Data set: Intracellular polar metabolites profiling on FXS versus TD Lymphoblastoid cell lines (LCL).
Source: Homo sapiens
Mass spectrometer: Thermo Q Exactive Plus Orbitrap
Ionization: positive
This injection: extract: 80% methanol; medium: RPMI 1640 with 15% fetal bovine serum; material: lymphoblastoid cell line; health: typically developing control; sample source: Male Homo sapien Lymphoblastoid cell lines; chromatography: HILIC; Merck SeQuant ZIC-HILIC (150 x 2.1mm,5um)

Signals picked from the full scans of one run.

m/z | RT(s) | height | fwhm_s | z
122.027 | 250 | 7.1e4 | 9 | -
225.123 | 252 | 2.0e5 | 20 | -
100.273 | 252 | 1.8e5 | 10 | -
223.732 | 252 | 1.6e5 | 17 | -
149.074 | 252 | 1.5e5 | 17 | -
110.060 | 252 | 1.1e5 | 17 | -
467.201 | 252 | 1.0e5 | 14 | -
83.085 | 253 | 3.4e5 | 13 | -
98.096 | 253 | 1.5e5 | 7 | -
223.735 | 253 | 1.4e5 | 16 | -
220.515 | 253 | 1.4e5 | 17 | -
143.154 | 253 | 1.2e5 | 47 | -
702.288 | 253 | 9.7e4 | 27 | -
100.935 | 253 | 8.1e4 | 16 | -
424.363 | 253 | 7.9e4 | 19 | -
239.142 | 255 | 3.5e5 | 16 | -
681.359 | 255 | 2.0e5 | 17 | -
180.102 | 255 | 1.4e5 | 21 | -
123.011 | 255 | 1.3e5 | 14 | -
220.518 | 255 | 9.9e4 | 16 | -
73.926 | 255 | 9.5e4 | 18 | -
388.342 | 255 | 8.2e4 | 52 | -
100.385 | 255 | 6.7e4 | 14 | -
262.069 | 256 | 2.2e5 | 23 | -
100.824 | 256 | 1.9e5 | 7 | -
100.274 | 256 | 1.7e5 | 9 | -
911.422 | 256 | 1.5e5 | 23 | -
282.053 | 256 | 1.3e5 | 23 | -
931.502 | 256 | 1.2e5 | 21 | -
110.805 | 256 | 9.3e4 | 18 | -
125.043 | 256 | 8.6e4 | 20 | -
688.311 | 257 | 3.3e5 | 29 | -
285.124 | 257 | 3.2e5 | 36 | -
222.011 | 257 | 2.3e5 | 13 | -
710.393 | 257 | 2.1e5 | 27 | 1
443.250 | 257 | 1.8e5 | 14 | -
351.267 | 257 | 1.1e5 | 20 | -
98.096 | 257 | 1.1e5 | 9 | -
140.068 | 257 | 9.7e4 | 13 | -
487.188 | 257 | 9.2e4 | 33 | -
923.396 | 259 | 2.7e5 | 23 | 1
683.306 | 259 | 2.2e5 | 16 | 2
392.221 | 259 | 1.7e5 | 29 | -
488.282 | 259 | 1.4e5 | 27 | -
89.071 | 259 | 1.0e5 | 20 | -
99.056 | 259 | 8.0e4 | 20 | -
325.179 | 260 | 3.9e5 | 33 | -
885.440 | 260 | 2.4e5 | 13 | -
100.824 | 260 | 1.7e5 | 10 | -
930.498 | 260 | 1.7e5 | 23 | -
103.956 | 260 | 1.6e5 | 17 | -
222.048 | 260 | 1.2e5 | 21 | -
105.954 | 260 | 1.1e5 | 10 | -
100.936 | 260 | 9.7e4 | 10 | -
237.196 | 260 | 9.1e4 | 47 | -
164.037 | 260 | 6.7e4 | 10 | -
222.094 | 262 | 4.1e5 | 23 | -
222.140 | 262 | 3.3e5 | 13 | -
281.164 | 262 | 1.4e5 | 30 | -
689.314 | 262 | 1.2e5 | 23 | -
295.180 | 262 | 1.0e5 | 21 | -
208.133 | 262 | 6.4e4 | 46 | -
280.169 | 263 | 3.1e5 | 11 | -
481.180 | 263 | 3.0e5 | 21 | -
83.086 | 263 | 2.3e5 | 6 | -
222.154 | 263 | 1.7e5 | 16 | -
125.071 | 263 | 9.9e4 | 18 | -
222.219 | 263 | 9.5e4 | 10 | -
708.296 | 263 | 9.4e4 | 11 | -
76.257 | 263 | 8.6e4 | 29 | -
156.042 | 265 | 3.0e5 | 20 | -
145.985 | 265 | 2.7e5 | 21 | -
206.024 | 265 | 8.4e4 | 20 | -
138.055 | 265 | 7.2e4 | 26 | -
126.066 | 265 | 6.5e4 | 14 | -
148.076 | 265 | 6.3e4 | 7 | -
159.100 | 265 | 5.7e4 | 7 | -
184.097 | 266 | 1.9e5 | 16 | -
321.220 | 266 | 1.9e5 | 33 | -
574.225 | 266 | 1.6e5 | 14 | -
357.170 | 266 | 7.4e4 | 9 | -
220.107 | 267 | 1.3e5 | 13 | -
310.216 | 267 | 3.8e4 | 10 | -
74.072 | 269 | 3.6e5 | 6 | -
241.183 | 269 | 3.5e5 | 17 | -
676.293 | 269 | 2.0e5 | 14 | 1
98.072 | 269 | 1.5e5 | 134 | -
226.165 | 269 | 1.4e5 | 16 | -
419.195 | 269 | 1.3e5 | 13 | -
138.128 | 269 | 1.1e5 | 34 | -
180.138 | 269 | 1.1e5 | 75 | -
152.107 | 269 | 8.7e4 | 16 | -
140.082 | 269 | 8.7e4 | 11 | -
150.091 | 269 | 6.6e4 | 29 | -
193.143 | 269 | 5.0e4 | 16 | -
153.139 | 269 | 4.8e4 | 14 | -
176.164 | 269 | 4.5e4 | 11 | -
187.144 | 269 | 3.3e4 | 13 | -
90.055 | 270 | 1.5e5 | 19 | -
107.049 | 270 | 1.1e5 | 14 | -
